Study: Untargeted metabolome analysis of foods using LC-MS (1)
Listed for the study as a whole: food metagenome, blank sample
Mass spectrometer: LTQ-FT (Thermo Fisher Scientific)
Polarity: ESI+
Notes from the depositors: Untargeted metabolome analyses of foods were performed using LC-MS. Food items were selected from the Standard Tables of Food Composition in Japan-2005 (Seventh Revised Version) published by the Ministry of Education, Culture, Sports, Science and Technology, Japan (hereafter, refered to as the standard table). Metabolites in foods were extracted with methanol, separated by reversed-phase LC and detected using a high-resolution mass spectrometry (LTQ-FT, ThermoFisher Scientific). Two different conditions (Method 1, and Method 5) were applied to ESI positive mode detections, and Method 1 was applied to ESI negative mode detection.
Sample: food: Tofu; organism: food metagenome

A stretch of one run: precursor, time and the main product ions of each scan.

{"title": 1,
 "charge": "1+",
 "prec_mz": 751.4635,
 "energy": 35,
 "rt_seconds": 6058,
 "mz": [253.021, 295.095, 313.310, 371.653, 390.305, 455.666, 535.809, 577.484, 588.481, 591.149, 598.954, 606.011, 607.741, 610.471, 627.428, 651.608, 666.232, 667.677, 683.700, 693.314, 705.991, 733.674],
 "intensity": [36, 20, 26, 19, 31, 38, 23, 50, 23, 24, 17, 18, 34, 24, 18, 21, 18, 21, 37, 22, 34, 100]}

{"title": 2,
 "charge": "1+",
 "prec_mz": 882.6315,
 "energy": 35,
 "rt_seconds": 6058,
 "mz": [293.127, 441.522, 506.499, 521.378, 522.522, 557.559, 561.518, 562.457, 643.305, 676.029, 691.626, 692.519, 694.398, 715.430, 716.633, 797.502, 798.637, 815.317, 816.516, 834.663, 864.636, 865.614],
 "intensity": [22, 23, 20, 91, 100, 18, 44, 17, 25, 51, 30, 31, 19, 31, 52, 38, 100, 20, 77, 18, 18, 47]}

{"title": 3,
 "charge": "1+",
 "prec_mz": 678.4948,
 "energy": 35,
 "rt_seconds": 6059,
 "mz": [386.980, 393.394, 412.192, 435.427, 444.790, 450.155, 489.542, 571.388, 577.389, 588.330, 592.817, 617.449, 620.172, 625.282, 625.897, 629.301, 632.462, 643.441, 647.362, 659.546, 660.463, 661.438],
 "intensity": [11, 14, 12, 23, 20, 11, 8, 26, 19, 14, 8, 9, 8, 62, 13, 54, 25, 100, 12, 12, 40, 47]}

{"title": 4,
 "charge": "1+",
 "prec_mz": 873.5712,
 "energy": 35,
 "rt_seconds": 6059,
 "mz": [543.408, 544.595, 545.588, 561.415, 562.657, 563.436, 564.391, 579.377, 580.462, 619.017, 685.573, 686.588, 701.596, 702.542, 715.346, 716.702, 773.595, 774.369, 855.529, 856.739],
 "intensity": [89, 20, 7, 28, 20, 65, 17, 60, 17, 5, 60, 41, 100, 46, 6, 5, 9, 6, 16, 22]}

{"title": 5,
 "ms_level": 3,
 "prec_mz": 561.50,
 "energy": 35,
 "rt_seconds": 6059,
 "mz": [275.375, 293.396, 445.437, 461.306, 487.498, 543.448],
 "intensity": [11, 100, 5, 4, 4, 15]}

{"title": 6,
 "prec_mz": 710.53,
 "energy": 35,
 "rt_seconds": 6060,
 "mz": [269.046, 277.316, 293.336, 351.260, 367.278, 465.456, 521.360, 543.420, 561.366, 562.075, 625.496, 643.519, 657.471, 661.564, 664.519, 675.124, 675.752, 679.280, 692.414, 693.388],
 "intensity": [4, 5, 18, 5, 15, 4, 19, 18, 100, 5, 18, 74, 8, 20, 5, 8, 8, 13, 5, 8]}

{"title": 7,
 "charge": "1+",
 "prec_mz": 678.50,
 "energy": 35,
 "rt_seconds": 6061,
 "mz": [239.197, 272.159, 287.207, 297.196, 367.273, 450.852, 466.742, 506.774, 515.531, 549.652, 551.535, 561.715, 562.322, 589.687, 616.471, 625.396, 643.031, 643.649, 650.380, 660.482, 661.398, 671.177],
 "intensity": [8, 12, 7, 7, 19, 10, 9, 8, 7, 11, 6, 6, 8, 6, 8, 47, 54, 12, 10, 74, 100, 15]}

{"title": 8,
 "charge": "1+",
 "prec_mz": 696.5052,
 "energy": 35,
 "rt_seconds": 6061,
 "mz": [331.198, 333.317, 385.320, 387.462, 389.476, 521.591, 544.351, 561.404, 562.573, 609.563, 611.508, 623.211, 629.170, 637.209, 644.613, 652.881, 661.492, 662.436, 665.663, 666.517, 679.354, 680.403],
 "intensity": [41, 38, 68, 50, 50, 29, 37, 28, 70, 27, 59, 23, 27, 23, 43, 32, 33, 100, 75, 26, 94, 53]}

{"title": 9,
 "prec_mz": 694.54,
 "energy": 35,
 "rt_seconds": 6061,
 "mz": [527.360, 591.540, 607.200, 609.638, 626.599, 627.607, 644.349, 645.361, 659.515, 663.487, 675.985, 676.675],
 "intensity": [7, 7, 5, 43, 11, 51, 8, 8, 11, 100, 11, 12]}

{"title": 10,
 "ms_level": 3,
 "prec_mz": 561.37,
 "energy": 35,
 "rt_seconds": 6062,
 "mz": [275.312, 293.346, 333.509, 349.276, 543.431],
 "intensity": [7, 100, 5, 4, 13]}

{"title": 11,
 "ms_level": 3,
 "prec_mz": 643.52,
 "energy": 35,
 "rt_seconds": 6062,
 "mz": [219.002, 241.059, 259.380, 277.502, 291.365, 293.249, 295.465, 321.443, 329.500, 349.538, 351.573, 366.964, 367.571, 397.411, 399.752, 497.384, 529.481, 551.158, 569.787, 588.941, 625.627],
 "intensity": [7, 8, 5, 7, 16, 45, 5, 12, 6, 16, 6, 4, 5, 13, 12, 16, 22, 9, 25, 8, 100]}

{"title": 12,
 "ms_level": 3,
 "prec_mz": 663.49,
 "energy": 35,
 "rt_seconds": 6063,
 "mz": [495.431, 551.362, 607.323],
 "intensity": [7, 54, 100]}

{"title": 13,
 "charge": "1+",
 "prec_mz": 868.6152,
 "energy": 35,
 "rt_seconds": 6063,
 "mz": [507.588, 559.698, 575.496, 579.132, 661.753, 675.243, 696.763, 697.444, 716.069, 732.446, 739.414, 765.679, 777.521, 779.708, 783.304, 787.761, 797.747, 809.520, 815.260, 849.943, 850.849, 851.802],
 "intensity": [18, 28, 17, 17, 24, 17, 31, 25, 21, 25, 17, 18, 33, 18, 27, 19, 70, 100, 36, 46, 17, 34]}

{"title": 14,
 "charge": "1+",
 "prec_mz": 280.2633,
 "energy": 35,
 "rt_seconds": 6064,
 "mz": [245.293, 249.128, 263.162],
 "intensity": [48, 6, 100]}

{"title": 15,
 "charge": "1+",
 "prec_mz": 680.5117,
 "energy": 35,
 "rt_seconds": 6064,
 "mz": [331.129, 333.366, 369.169, 385.405, 387.401, 411.342, 470.760, 538.952, 545.522, 571.314, 613.388, 618.424, 627.403, 631.027, 631.662, 634.379, 644.641, 645.466, 649.218, 661.533, 662.578, 663.467],
 "intensity": [18, 17, 20, 21, 20, 18, 23, 17, 19, 37, 56, 42, 43, 32, 26, 20, 37, 62, 26, 57, 100, 98]}

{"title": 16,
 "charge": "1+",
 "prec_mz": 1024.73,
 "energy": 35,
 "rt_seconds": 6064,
 "mz": [363.150, 528.511, 573.388, 646.729, 679.607, 681.679, 682.455, 695.553, 696.537, 699.461, 700.723, 714.712, 716.380, 717.566, 723.596, 731.627, 779.296, 838.587, 855.346, 939.568, 997.207, 1007.203],
 "intensity": [75, 40, 57, 87, 49, 59, 50, 68, 44, 54, 69, 100, 65, 75, 39, 76, 70, 76, 55, 76, 51, 50]}

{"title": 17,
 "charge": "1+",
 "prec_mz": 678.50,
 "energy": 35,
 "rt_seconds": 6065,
 "mz": [291.082, 355.293, 373.283, 377.313, 382.383, 402.338, 461.134, 506.410, 507.475, 532.326, 548.880, 560.514, 577.428, 607.388, 609.581, 625.333, 628.637, 629.668, 634.367, 643.178, 660.117, 661.341],
 "intensity": [15, 26, 19, 12, 20, 14, 9, 15, 14, 11, 18, 20, 10, 36, 28, 100, 23, 16, 15, 48, 20, 34]}

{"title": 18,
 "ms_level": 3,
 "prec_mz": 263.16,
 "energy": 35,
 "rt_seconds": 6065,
 "mz": [149.102, 165.107, 175.163, 189.126, 245.220],
 "intensity": [5, 5, 7, 5, 100]}

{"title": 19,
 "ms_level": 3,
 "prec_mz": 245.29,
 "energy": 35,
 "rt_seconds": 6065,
 "mz": [81.071, 92.987, 94.833, 105.087, 118.983, 121.010, 133.071, 135.178, 137.047, 147.123, 149.124, 150.953, 161.041, 163.104, 175.166, 177.457, 189.206, 203.184, 217.169],
 "intensity": [5, 6, 10, 9, 14, 9, 28, 33, 6, 61, 40, 12, 95, 40, 100, 6, 68, 48, 29]}

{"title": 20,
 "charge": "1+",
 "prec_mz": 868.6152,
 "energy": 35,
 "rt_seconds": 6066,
 "mz": [292.993, 435.454, 520.515, 521.345, 543.522, 559.801, 560.998, 642.597, 675.562, 680.701, 697.660, 715.281, 755.837, 765.661, 779.869, 786.861, 797.831, 801.204, 809.268, 815.374, 819.824, 850.508],
 "intensity": [22, 20, 27, 62, 22, 20, 22, 17, 45, 28, 39, 27, 31, 41, 28, 25, 47, 28, 84, 84, 28, 100]}

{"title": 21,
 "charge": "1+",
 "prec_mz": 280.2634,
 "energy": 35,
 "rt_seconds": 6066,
 "mz": [245.256, 263.168],
 "intensity": [45, 100]}

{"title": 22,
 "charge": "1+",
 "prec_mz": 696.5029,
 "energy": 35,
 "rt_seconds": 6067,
 "mz": [269.221, 293.147, 461.445, 521.441, 523.290, 543.456, 559.990, 561.419, 579.836, 610.618, 611.642, 625.313, 628.512, 629.553, 643.574, 646.577, 647.603, 661.103, 664.567, 665.379, 677.912, 678.767],
 "intensity": [9, 9, 9, 27, 11, 16, 19, 100, 10, 40, 22, 11, 43, 46, 59, 11, 10, 42, 34, 38, 30, 23]}

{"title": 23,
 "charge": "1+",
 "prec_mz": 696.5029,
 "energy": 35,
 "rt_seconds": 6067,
 "mz": [331.231, 333.366, 385.351, 387.283, 389.342, 522.765, 544.631, 561.693, 562.471, 611.702, 629.418, 630.598, 644.400, 645.860, 647.297, 661.809, 662.457, 665.493, 666.349, 669.045, 679.514, 680.397],
 "intensity": [32, 37, 24, 48, 41, 29, 61, 73, 65, 48, 79, 59, 71, 24, 26, 33, 54, 35, 38, 23, 100, 42]}

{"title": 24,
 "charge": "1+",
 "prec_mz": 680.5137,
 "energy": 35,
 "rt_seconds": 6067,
 "mz": [389.337, 490.220, 491.353, 506.303, 539.497, 573.411, 583.659, 598.157, 611.757, 613.177, 620.565, 623.622, 624.230, 627.621, 631.465, 634.573, 644.258, 645.341, 648.045, 661.360, 662.403, 663.044],
 "intensity": [7, 14, 8, 9, 16, 12, 14, 11, 9, 19, 12, 7, 12, 10, 17, 8, 23, 61, 20, 20, 100, 40]}

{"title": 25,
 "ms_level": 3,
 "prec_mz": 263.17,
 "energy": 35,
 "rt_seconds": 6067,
 "mz": [161.062, 163.140, 189.126, 245.214],
 "intensity": [4, 4, 5, 100]}

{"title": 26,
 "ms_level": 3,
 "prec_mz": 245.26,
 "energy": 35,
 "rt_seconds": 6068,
 "mz": [81.027, 92.959, 106.988, 108.943, 119.038, 121.041, 122.952, 133.013, 135.102, 137.008, 147.050, 149.043, 151.193, 159.284, 160.988, 163.014, 165.151, 175.079, 176.887, 189.148, 203.137, 217.097],
 "intensity": [7, 7, 13, 13, 25, 27, 16, 47, 28, 35, 74, 68, 13, 7, 84, 58, 6, 94, 7, 100, 48, 24]}

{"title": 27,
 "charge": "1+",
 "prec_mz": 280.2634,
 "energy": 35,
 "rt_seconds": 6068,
 "mz": [245.199, 263.197],
 "intensity": [44, 100]}

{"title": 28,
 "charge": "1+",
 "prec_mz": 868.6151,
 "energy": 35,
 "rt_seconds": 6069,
 "mz": [293.367, 335.324, 367.368, 544.179, 553.301, 603.570, 615.453, 675.527, 679.197, 685.690, 697.407, 714.743, 715.600, 732.437, 733.470, 779.458, 797.506, 801.247, 809.532, 815.560, 832.758, 850.595],
 "intensity": [19, 19, 24, 24, 22, 28, 24, 21, 19, 39, 26, 18, 33, 30, 39, 22, 21, 47, 100, 50, 28, 63]}

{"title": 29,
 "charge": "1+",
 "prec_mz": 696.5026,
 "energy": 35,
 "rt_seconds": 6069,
 "mz": [367.417, 461.395, 515.491, 521.406, 543.400, 547.507, 561.362, 593.379, 609.685, 610.679, 611.655, 628.472, 629.559, 643.532, 646.501, 660.659, 661.470, 664.344, 665.479, 677.524, 678.667, 679.549],
 "intensity": [7, 8, 11, 16, 19, 11, 100, 9, 13, 33, 24, 60, 60, 64, 21, 19, 31, 69, 35, 8, 14, 9]}

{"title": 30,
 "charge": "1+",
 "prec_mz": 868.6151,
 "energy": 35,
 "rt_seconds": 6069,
 "mz": [307.162, 543.540, 545.672, 559.406, 561.687, 585.269, 664.478, 683.581, 686.652, 694.361, 696.638, 697.522, 701.837, 734.454, 769.680, 781.843, 798.519, 810.393, 816.494, 823.475, 825.421, 851.645],
 "intensity": [27, 30, 40, 77, 28, 44, 27, 47, 37, 31, 46, 81, 28, 31, 27, 35, 35, 58, 42, 31, 26, 100]}

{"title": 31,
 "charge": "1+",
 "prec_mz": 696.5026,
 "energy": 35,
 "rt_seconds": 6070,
 "mz": [385.293, 389.283, 441.384, 515.487, 521.495, 522.399, 544.481, 561.349, 562.403, 611.486, 612.440, 629.544, 630.607, 643.468, 644.664, 647.437, 651.362, 661.432, 662.565, 665.629, 678.807, 679.515],
 "intensity": [27, 22, 17, 20, 20, 21, 19, 24, 44, 31, 52, 100, 73, 24, 31, 25, 16, 23, 23, 21, 19, 47]}

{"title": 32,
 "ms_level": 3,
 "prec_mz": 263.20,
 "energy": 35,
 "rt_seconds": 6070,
 "mz": [147.039, 161.092, 175.094, 189.111, 245.280],
 "intensity": [4, 4, 4, 5, 100]}

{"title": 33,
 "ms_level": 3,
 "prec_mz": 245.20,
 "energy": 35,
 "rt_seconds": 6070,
 "mz": [80.943, 92.910, 94.945, 104.947, 107.124, 109.031, 119.016, 121.064, 123.084, 133.074, 135.025, 136.954, 146.995, 149.062, 161.075, 163.085, 175.097, 177.091, 189.102, 203.221, 217.115],
 "intensity": [12, 7, 9, 6, 8, 6, 18, 21, 12, 43, 16, 4, 51, 31, 99, 65, 100, 16, 100, 58, 37]}

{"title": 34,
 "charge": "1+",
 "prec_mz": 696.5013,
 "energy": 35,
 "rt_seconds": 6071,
 "mz": [367.417, 515.496, 521.436, 528.026, 528.661, 543.374, 561.418, 593.639, 610.409, 611.462, 628.492, 629.546, 643.493, 646.210, 647.404, 660.936, 661.602, 663.702, 664.405, 665.453, 677.468, 678.539],
 "intensity": [9, 26, 9, 10, 12, 23, 100, 9, 39, 56, 53, 88, 71, 20, 11, 14, 23, 20, 69, 26, 16, 19]}

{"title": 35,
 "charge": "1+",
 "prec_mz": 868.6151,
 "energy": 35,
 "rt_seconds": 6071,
 "mz": [367.257, 419.360, 543.224, 545.414, 559.473, 561.360, 607.048, 647.401, 659.444, 678.631, 681.757, 697.601, 698.591, 716.515, 735.927, 739.346, 755.213, 781.590, 798.884, 802.765, 809.623, 851.654],
 "intensity": [27, 22, 24, 23, 61, 57, 27, 20, 32, 23, 53, 61, 41, 56, 21, 36, 25, 29, 48, 21, 45, 100]}

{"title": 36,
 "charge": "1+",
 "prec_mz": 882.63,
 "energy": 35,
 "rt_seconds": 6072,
 "mz": [293.272, 423.374, 505.417, 507.138, 521.373, 545.255, 561.465, 575.631, 643.579, 660.780, 673.605, 675.270, 678.799, 691.572, 693.646, 697.487, 699.349, 715.660, 733.522, 779.641, 797.714, 815.369],
 "intensity": [11, 19, 23, 8, 100, 8, 16, 9, 11, 8, 13, 31, 9, 26, 15, 15, 9, 82, 12, 17, 72, 69]}

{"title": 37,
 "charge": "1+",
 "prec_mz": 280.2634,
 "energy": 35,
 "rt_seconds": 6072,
 "mz": [245.186, 246.295, 263.179, 264.274],
 "intensity": [11, 48, 19, 100]}

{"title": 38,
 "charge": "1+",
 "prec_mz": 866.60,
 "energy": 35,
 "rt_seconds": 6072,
 "mz": [293.237, 423.228, 425.304, 495.823, 505.322, 571.335, 664.661, 694.944, 695.613, 699.475, 713.066, 713.822, 728.377, 729.570, 731.210, 745.364, 781.484, 785.569, 807.547, 813.243, 848.071, 849.325],
 "intensity": [17, 28, 20, 15, 13, 13, 13, 22, 16, 23, 21, 38, 17, 14, 39, 36, 15, 27, 31, 29, 100, 72]}

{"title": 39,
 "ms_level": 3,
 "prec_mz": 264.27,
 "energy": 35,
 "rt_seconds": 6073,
 "mz": [164.021, 204.091, 246.198],
 "intensity": [4, 6, 100]}

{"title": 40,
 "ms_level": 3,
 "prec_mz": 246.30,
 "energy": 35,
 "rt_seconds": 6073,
 "mz": [81.092, 104.480, 105.904, 109.038, 119.071, 122.231, 133.082, 135.118, 138.180, 147.125, 147.989, 149.116, 150.141, 160.967, 162.013, 162.868, 164.118, 174.058, 175.857, 189.054, 190.247, 204.276],
 "intensity": [12, 7, 8, 9, 10, 12, 14, 13, 11, 30, 14, 24, 52, 57, 87, 7, 44, 10, 100, 7, 42, 35]}

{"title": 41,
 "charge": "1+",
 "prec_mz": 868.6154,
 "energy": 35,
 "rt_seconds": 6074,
 "mz": [282.839, 527.488, 545.514, 557.463, 559.583, 562.445, 574.455, 575.480, 619.626, 637.503, 644.688, 681.381, 697.646, 716.528, 729.483, 743.392, 795.296, 802.685, 805.557, 810.435, 816.257, 851.552],
 "intensity": [26, 25, 27, 24, 19, 19, 37, 22, 26, 18, 27, 27, 50, 40, 21, 17, 22, 23, 27, 42, 41, 100]}

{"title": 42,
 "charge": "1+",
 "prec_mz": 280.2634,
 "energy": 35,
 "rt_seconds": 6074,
 "mz": [245.293, 246.298, 263.262, 264.235],
 "intensity": [17, 44, 32, 100]}

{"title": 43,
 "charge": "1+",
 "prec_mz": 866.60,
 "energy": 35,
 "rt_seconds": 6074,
 "mz": [310.374, 373.083, 423.391, 465.525, 523.548, 535.648, 557.682, 561.432, 607.571, 625.631, 667.772, 694.996, 744.984, 781.522, 795.605, 798.354, 799.387, 807.518, 813.640, 831.407, 848.086, 849.298],
 "intensity": [24, 26, 40, 34, 49, 28, 30, 41, 33, 24, 29, 61, 89, 23, 46, 38, 71, 45, 22, 39, 27, 100]}

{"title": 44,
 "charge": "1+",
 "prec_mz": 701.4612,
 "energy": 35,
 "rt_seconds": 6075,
 "mz": [333.314, 335.271, 351.297, 389.396, 391.325, 392.394, 407.457, 479.277, 559.622, 560.753, 561.649, 571.714, 575.541, 583.579, 587.563, 588.385, 601.571, 602.594, 665.148, 673.698, 682.736, 683.424],
 "intensity": [18, 33, 17, 17, 39, 7, 11, 5, 6, 5, 7, 5, 10, 11, 62, 12, 100, 8, 7, 14, 13, 32]}

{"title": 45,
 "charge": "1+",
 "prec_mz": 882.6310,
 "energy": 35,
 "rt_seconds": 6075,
 "mz": [383.291, 439.476, 503.437, 505.335, 521.517, 543.579, 561.209, 637.299, 643.402, 675.563, 691.419, 693.437, 697.560, 699.594, 715.515, 733.519, 752.388, 779.555, 797.733, 811.674, 815.341, 847.586],
 "intensity": [14, 11, 22, 18, 78, 13, 24, 12, 18, 24, 32, 25, 42, 21, 100, 17, 11, 12, 62, 14, 74, 14]}

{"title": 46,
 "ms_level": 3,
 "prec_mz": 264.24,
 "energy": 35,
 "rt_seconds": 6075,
 "mz": [246.291],
 "intensity": [100]}

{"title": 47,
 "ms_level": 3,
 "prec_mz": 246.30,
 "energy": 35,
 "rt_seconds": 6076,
 "mz": [96.013, 109.031, 120.994, 122.170, 124.166, 131.052, 133.024, 138.040, 146.810, 147.948, 149.047, 149.968, 152.167, 161.052, 162.155, 163.871, 175.178, 176.204, 189.065, 190.092, 203.884, 218.410],
 "intensity": [6, 15, 12, 8, 8, 8, 17, 6, 15, 34, 11, 24, 7, 73, 58, 17, 32, 50, 10, 100, 44, 19]}

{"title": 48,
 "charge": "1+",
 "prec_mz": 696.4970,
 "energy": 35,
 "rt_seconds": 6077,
 "mz": [333.187, 351.433, 385.419, 386.661, 389.369, 441.418, 442.460, 469.198, 517.751, 539.238, 559.448, 611.761, 613.528, 624.162, 627.588, 630.577, 631.577, 645.608, 663.501, 679.565, 680.359, 681.748],
 "intensity": [15, 16, 51, 21, 17, 39, 25, 15, 15, 19, 19, 17, 35, 16, 16, 100, 76, 66, 41, 38, 46, 23]}

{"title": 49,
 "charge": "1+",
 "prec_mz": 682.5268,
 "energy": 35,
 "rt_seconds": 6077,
 "mz": [369.232, 387.333, 389.301, 430.417, 458.119, 480.464, 501.076, 509.719, 511.499, 533.247, 541.549, 550.201, 614.495, 615.529, 633.453, 638.556, 639.471, 646.281, 662.674, 663.925, 664.697, 665.895],
 "intensity": [24, 32, 30, 37, 25, 22, 22, 25, 25, 25, 26, 28, 23, 35, 93, 22, 20, 24, 27, 26, 100, 27]}

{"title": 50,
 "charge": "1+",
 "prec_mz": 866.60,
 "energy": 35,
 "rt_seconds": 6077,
 "mz": [549.326, 557.507, 583.565, 623.435, 641.736, 683.677, 695.569, 699.193, 713.511, 745.706, 760.195, 799.310, 805.117, 806.946, 807.630, 813.607, 821.625, 831.291, 847.733, 848.949, 849.846, 866.604],
 "intensity": [12, 11, 14, 17, 27, 10, 11, 12, 17, 10, 9, 24, 14, 20, 12, 27, 11, 40, 17, 100, 11, 8]}

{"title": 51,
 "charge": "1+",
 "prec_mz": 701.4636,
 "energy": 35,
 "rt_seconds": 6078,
 "mz": [333.276, 335.272, 351.343, 373.404, 389.328, 391.349, 407.415, 497.731, 543.422, 559.500, 561.571, 571.450, 575.499, 587.453, 588.360, 601.496, 602.499, 633.606, 665.276, 673.444, 682.637, 683.739],
 "intensity": [23, 22, 13, 10, 10, 59, 13, 5, 7, 9, 10, 7, 38, 67, 8, 100, 14, 5, 7, 14, 14, 67]}

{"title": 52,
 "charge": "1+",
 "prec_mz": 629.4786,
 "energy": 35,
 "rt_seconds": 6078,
 "mz": [515.444, 593.464, 611.474],
 "intensity": [17, 6, 100]}

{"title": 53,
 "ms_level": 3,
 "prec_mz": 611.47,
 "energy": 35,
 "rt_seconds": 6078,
 "mz": [311.545, 351.352, 367.265, 369.326, 385.504, 391.253, 407.445, 423.623, 425.643, 433.419, 435.504, 441.528, 457.375, 497.527, 501.365, 513.376, 519.574, 537.567, 555.582, 557.498, 575.636, 593.591],
 "intensity": [11, 18, 25, 20, 80, 13, 13, 20, 30, 11, 26, 19, 23, 15, 35, 27, 100, 55, 92, 32, 25, 100]}

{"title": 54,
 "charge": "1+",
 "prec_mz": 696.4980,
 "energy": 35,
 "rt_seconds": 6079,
 "mz": [349.296, 351.198, 385.321, 390.273, 441.413, 498.377, 523.631, 531.405, 562.372, 563.291, 601.549, 612.421, 613.609, 630.406, 631.531, 645.587, 649.565, 662.660, 663.629, 679.761, 680.571, 681.545],
 "intensity": [23, 23, 34, 14, 17, 14, 26, 21, 18, 22, 14, 62, 37, 87, 100, 73, 36, 34, 30, 23, 86, 21]}

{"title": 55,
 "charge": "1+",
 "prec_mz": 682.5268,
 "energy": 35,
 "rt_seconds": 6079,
 "mz": [348.942, 398.342, 413.234, 427.408, 430.405, 473.134, 475.582, 507.701, 511.594, 529.548, 540.353, 572.317, 584.814, 615.450, 629.318, 633.333, 637.306, 639.145, 647.205, 663.434, 664.644, 665.613],
 "intensity": [13, 12, 14, 23, 40, 18, 20, 26, 65, 17, 18, 13, 24, 46, 21, 56, 16, 18, 33, 46, 100, 26]}

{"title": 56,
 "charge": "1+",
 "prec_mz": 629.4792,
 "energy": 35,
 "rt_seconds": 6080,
 "mz": [515.499, 537.473, 593.545, 611.488],
 "intensity": [11, 4, 6, 100]}

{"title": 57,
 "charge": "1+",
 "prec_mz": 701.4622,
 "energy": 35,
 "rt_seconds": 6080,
 "mz": [317.300, 333.327, 335.393, 351.306, 373.373, 389.296, 391.428, 407.498, 545.423, 557.524, 559.492, 561.438, 571.398, 575.498, 587.424, 588.488, 601.466, 602.499, 673.732, 682.495, 683.455, 684.301],
 "intensity": [10, 26, 30, 14, 12, 22, 52, 18, 16, 8, 8, 6, 10, 49, 76, 10, 100, 13, 13, 14, 46, 8]}

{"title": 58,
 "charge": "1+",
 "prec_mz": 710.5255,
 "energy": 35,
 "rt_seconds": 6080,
 "mz": [293.328, 367.243, 461.330, 521.364, 543.407, 544.515, 561.467, 562.437, 625.586, 629.589, 643.508, 644.524, 661.506, 662.452, 693.582],
 "intensity": [12, 12, 5, 8, 23, 6, 100, 30, 6, 6, 44, 16, 19, 8, 4]}

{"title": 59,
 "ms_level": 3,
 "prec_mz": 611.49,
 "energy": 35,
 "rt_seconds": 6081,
 "mz": [343.819, 369.355, 385.515, 405.567, 425.588, 439.575, 443.323, 457.552, 459.424, 487.443, 497.584, 499.546, 501.586, 513.426, 519.562, 523.680, 527.588, 537.554, 554.955, 555.608, 575.599, 593.561],
 "intensity": [11, 19, 75, 9, 20, 14, 9, 16, 9, 9, 14, 10, 37, 8, 53, 8, 14, 60, 16, 78, 14, 100]}

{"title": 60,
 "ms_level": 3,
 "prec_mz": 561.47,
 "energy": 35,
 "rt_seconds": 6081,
 "mz": [275.237, 293.377, 294.392, 349.517, 367.408, 543.393],
 "intensity": [8, 100, 4, 5, 6, 20]}
